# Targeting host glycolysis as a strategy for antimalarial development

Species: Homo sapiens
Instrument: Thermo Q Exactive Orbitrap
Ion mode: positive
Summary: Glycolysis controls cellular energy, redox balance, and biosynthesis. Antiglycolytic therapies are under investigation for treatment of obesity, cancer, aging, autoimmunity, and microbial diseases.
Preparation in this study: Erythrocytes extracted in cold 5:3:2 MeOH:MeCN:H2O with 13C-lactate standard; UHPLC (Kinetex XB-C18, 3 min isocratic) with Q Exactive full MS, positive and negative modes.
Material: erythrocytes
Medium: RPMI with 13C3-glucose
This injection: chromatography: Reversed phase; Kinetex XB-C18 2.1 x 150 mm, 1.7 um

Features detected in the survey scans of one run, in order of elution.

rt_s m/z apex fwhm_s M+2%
109 375.223 8.9e4 6 -
109 261.088 9.7e4 9 -
110 120.056 1.0e5 7 -
110 330.058 9.8e4 14 -
110 183.081 6.2e4 4 -
110 189.066 5.4e4 6 -
111 317.115 1.4e5 6 -
111 112.018 1.2e5 7 -
111 236.975 1.2e5 4 -
111 109.076 5.6e4 3 -
111 126.066 5.4e4 5 -
111 108.001 1.4e5 5 -
111 292.102 8.5e4 12 -
112 102.128 1.1e5 4 -
112 242.158 9.2e4 24 -
112 192.159 8.5e4 11 -
112 129.053 7.3e4 4 -
112 197.190 7.1e4 5 -
113 201.123 9.2e4 13 -
113 221.154 8.0e4 5 -
113 165.091 7.7e4 11 -
113 175.112 7.0e4 5 -
113 128.082 9.8e4 16 -
113 118.943 9.6e4 8 -
113 241.102 8.7e4 8 -
113 142.098 7.0e4 5 -
113 177.127 6.6e4 8 -
114 100.511 2.1e5 33 -
114 158.117 8.3e4 6 -
114 129.055 7.5e4 3 -
114 215.139 1.1e5 10 -
114 120.981 1.1e5 9 -
114 150.014 1.0e5 35 -
114 151.061 5.7e4 11 -
114 183.113 3.9e4 6 -
115 79.037 1.6e5 11 -
115 256.081 1.2e5 12 -
115 111.969 4.2e4 6 -
116 238.071 1.5e5 13 -
116 344.091 1.2e5 6 -
116 149.117 1.0e5 4 -
116 140.069 8.3e4 32 -
116 181.159 7.7e4 10 -
116 167.056 4.5e4 8 -
116 149.091 8.7e4 9 -
116 143.118 6.2e4 15 -
116 188.128 4.2e4 10 -
117 112.087 6.6e4 6 -
118 89.508 2.1e5 30 -
118 79.054 1.3e5 7 -
118 144.982 1.0e5 58 -
118 79.056 7.9e4 5 -
118 172.097 8.2e4 11 -
118 122.097 7.3e4 13 -
118 117.006 7.1e4 4 -
118 392.287 7.1e4 13 -
118 221.973 7.0e4 7 -
118 148.116 6.6e4 6 -
118 241.102 4.1e4 4 -
119 393.286 2.1e5 49 -
119 171.113 9.5e4 30 -
119 140.996 7.1e4 11 -
119 168.066 7.0e4 14 -
119 193.143 7.0e4 20 -
119 234.097 6.5e4 10 -
119 126.092 6.3e4 4 -
119 134.956 6.1e4 6 -
119 148.097 6.0e4 4 -
120 156.065 1.2e5 8 -
120 103.059 8.2e4 4 -
120 108.001 8.1e4 11 -
120 130.123 7.2e4 15 -
120 109.076 6.7e4 6 -
120 186.076 6.6e4 6 -
120 79.041 1.9e5 11 -
120 119.090 7.6e4 32 -
121 83.022 8.8e4 6 -
121 117.960 7.9e4 34 -
122 373.098 6.8e4 7 -
122 121.069 5.9e4 5 -
122 366.133 5.3e4 4 -
122 144.957 1.3e5 33 -
122 142.061 9.5e4 12 -
122 185.129 7.5e4 8 -
122 101.097 7.5e4 8 -
123 176.038 1.3e5 7 -
123 152.032 7.5e4 8 -
123 112.018 1.3e5 8 -
123 102.536 9.4e4 4 -
123 156.991 8.0e4 17 -
123 191.082 7.2e4 10 -
123 189.066 6.8e4 4 -
123 71.061 5.7e4 13 -
124 110.021 2.2e5 19 -
124 322.107 1.8e5 7 -
124 156.042 1.0e5 19 -
124 155.974 9.3e4 21 -
124 170.081 7.1e4 3 -
125 177.128 7.2e4 7 -
125 203.139 6.5e4 10 -
125 161.060 6.1e4 6 -
126 125.961 1.5e5 37 -
126 122.020 1.1e5 38 -
126 145.104 7.5e4 13 -
127 303.058 2.1e5 36 -
127 200.972 1.9e5 42 -
127 217.957 1.8e5 35 -
127 107.951 1.7e5 29 -
127 140.071 1.5e5 19 -
127 90.948 1.1e5 27 -
127 140.996 8.5e4 16 -
127 209.190 5.0e4 5 -
127 169.977 2.0e5 38 -
127 186.981 1.9e5 31 -
127 156.966 1.1e5 28 -
127 79.055 7.4e4 6 -
127 131.123 7.1e4 6 -
127 103.051 6.2e4 6 -
128 183.113 6.3e4 7 -
128 71.086 5.8e4 6 -
128 157.086 5.4e4 9 -
130 199.988 2.1e5 34 -
130 99.532 2.0e5 18 -
130 143.959 2.1e5 17 -
130 162.968 1.4e5 17 -
130 126.972 1.1e5 21 -
130 154.967 8.9e4 24 -
130 129.052 8.9e4 56 -
130 145.955 8.6e4 12 -
130 377.263 7.3e4 12 -
130 104.108 5.3e4 4 -
131 141.983 1.5e5 24 -
131 185.984 1.2e5 34 -
131 181.086 1.0e5 14 -
131 156.139 8.7e4 9 -
131 82.538 8.3e4 16 -
131 116.962 8.0e4 27 -
131 255.232 7.5e4 28 -
131 152.128 7.2e4 25 -
131 148.097 6.6e4 12 -
131 101.035 6.5e4 7 -
132 116.002 9.1e4 24 -
132 261.145 8.2e4 6 -
132 174.113 7.3e4 18 -
132 188.128 6.9e4 5 -
132 140.951 1.3e5 32 -
132 182.093 6.4e4 7 -
132 98.962 6.3e4 12 -
133 158.003 9.2e4 36 -
133 133.975 6.0e4 19 -
133 117.070 5.5e4 3 -
134 161.970 2.1e5 25 -
134 163.940 1.2e5 17 -
134 91.028 1.2e5 30 -
134 120.024 1.1e5 31 -
134 118.943 1.0e5 23 -
134 153.956 9.9e4 19 -
134 161.012 9.8e4 17 -
134 128.019 7.8e4 15 -
134 111.969 6.7e4 19 -
134 185.129 6.5e4 10 -
134 97.077 5.8e4 11 -
134 122.547 1.1e5 8 -
134 168.066 6.2e4 8 -
134 519.138 6.2e4 8 -
134 172.097 6.2e4 6 -
134 121.966 5.7e4 18 -
135 174.132 6.0e4 6 -
136 145.035 6.7e4 23 -
136 95.061 6.4e4 6 -
137 266.233 9.2e4 50 -
137 100.113 8.0e4 21 -
137 69.034 7.5e4 10 -
138 233.113 1.0e5 6 -
138 116.967 1.9e5 40 -
138 142.098 7.4e4 22 -
138 79.520 6.9e4 5 -
138 136.953 6.7e4 4 -
138 130.131 6.5e4 3 -
138 157.086 4.8e4 6 -
139 163.965 8.1e4 30 -
139 284.961 6.8e4 20 -
140 131.123 6.9e4 5 -
140 181.097 6.7e4 17 -
140 120.981 9.2e4 23 -
140 149.045 9.1e4 32 -
140 210.933 8.5e4 14 -
140 97.077 7.0e4 8 -
140 169.159 6.4e4 7 -
140 170.081 5.7e4 12 -
141 326.057 1.5e5 13 -
141 141.055 7.3e4 18 -
141 108.045 6.3e4 11 -
141 175.112 5.9e4 7 -
142 371.315 5.8e4 8 -
142 183.113 6.1e4 10 -
143 308.583 7.8e4 15 -
143 238.928 7.8e4 22 -
143 186.076 5.2e4 5 -
144 174.954 7.0e4 10 -
